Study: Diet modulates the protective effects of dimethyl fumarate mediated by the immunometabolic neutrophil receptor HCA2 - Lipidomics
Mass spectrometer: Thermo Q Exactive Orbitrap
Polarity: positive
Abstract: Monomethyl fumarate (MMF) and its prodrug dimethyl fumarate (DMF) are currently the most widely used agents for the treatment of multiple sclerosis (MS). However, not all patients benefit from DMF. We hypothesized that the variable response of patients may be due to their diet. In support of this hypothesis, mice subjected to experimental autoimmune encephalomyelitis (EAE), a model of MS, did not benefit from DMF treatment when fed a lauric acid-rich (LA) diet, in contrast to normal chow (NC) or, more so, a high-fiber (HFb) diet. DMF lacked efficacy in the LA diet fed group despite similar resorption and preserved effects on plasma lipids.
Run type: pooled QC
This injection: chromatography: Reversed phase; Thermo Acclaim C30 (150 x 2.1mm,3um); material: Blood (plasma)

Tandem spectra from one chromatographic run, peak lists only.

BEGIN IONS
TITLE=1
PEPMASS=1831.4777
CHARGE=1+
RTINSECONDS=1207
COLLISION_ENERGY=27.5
951.744 100
901.729 54
952.746 48
647.505 32
925.727 25
902.731 23
926.725 20
927.748 18
669.487 16
977.756 16
END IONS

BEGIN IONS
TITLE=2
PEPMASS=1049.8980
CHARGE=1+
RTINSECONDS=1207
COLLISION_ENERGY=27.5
184.074 100
86.096 7
264.269 5
91.951 5
310.313 4
125.000 3
END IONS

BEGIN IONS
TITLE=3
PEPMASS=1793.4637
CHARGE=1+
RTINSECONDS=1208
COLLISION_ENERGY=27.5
951.752 100
952.751 66
926.742 41
1039.347 29
403.220 26
367.856 23
182.916 17
129.468 17
130.201 16
END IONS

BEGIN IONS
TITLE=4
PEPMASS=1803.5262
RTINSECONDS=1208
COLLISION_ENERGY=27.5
599.509 100
601.519 63
651.540 58
1062.510 57
626.530 51
481.781 45
228.576 37
277.461 37
135.117 32
129.070 27
END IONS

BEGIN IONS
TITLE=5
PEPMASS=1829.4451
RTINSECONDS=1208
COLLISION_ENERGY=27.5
925.733 100
926.731 42
1711.103 34
669.486 33
599.507 33
626.528 26
471.020 24
236.977 20
215.386 17
203.224 17
END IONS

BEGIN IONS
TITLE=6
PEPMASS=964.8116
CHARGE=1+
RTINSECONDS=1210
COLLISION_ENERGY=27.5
91.954 100
91.947 34
665.086 20
544.911 18
453.785 17
430.766 16
892.132 16
655.492 16
541.018 15
217.046 15
END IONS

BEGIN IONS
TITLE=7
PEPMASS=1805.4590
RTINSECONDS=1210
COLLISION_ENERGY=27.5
925.736 100
602.527 79
901.729 67
927.746 56
951.743 56
576.510 52
575.508 49
625.524 43
645.492 42
601.525 40
END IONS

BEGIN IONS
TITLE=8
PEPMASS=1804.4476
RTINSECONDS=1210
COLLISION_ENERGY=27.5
602.523 100
601.521 81
575.505 66
337.275 54
925.727 53
576.512 52
339.290 44
133.101 41
901.736 39
624.511 39
END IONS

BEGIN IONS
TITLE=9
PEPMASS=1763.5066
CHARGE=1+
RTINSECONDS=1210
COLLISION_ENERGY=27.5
1434.785 100
601.521 97
1195.952 84
376.177 78
561.492 78
247.880 76
651.768 76
683.634 76
732.179 72
182.798 57
END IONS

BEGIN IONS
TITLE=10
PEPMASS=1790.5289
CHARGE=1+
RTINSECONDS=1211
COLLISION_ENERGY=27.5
983.610 100
1766.275 95
383.808 81
478.937 71
259.994 64
353.178 58
272.833 57
291.336 53
146.986 53
137.315 43
END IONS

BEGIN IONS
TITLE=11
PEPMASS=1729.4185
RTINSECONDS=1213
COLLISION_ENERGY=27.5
977.765 100
951.752 74
978.769 59
647.508 49
952.752 48
602.521 42
603.534 42
673.515 39
901.728 37
339.288 29
END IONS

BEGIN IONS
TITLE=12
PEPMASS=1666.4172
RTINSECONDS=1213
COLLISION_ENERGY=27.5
889.726 100
863.713 96
871.647 73
1229.055 67
806.264 61
730.826 59
599.671 58
661.924 53
451.099 52
452.447 52
END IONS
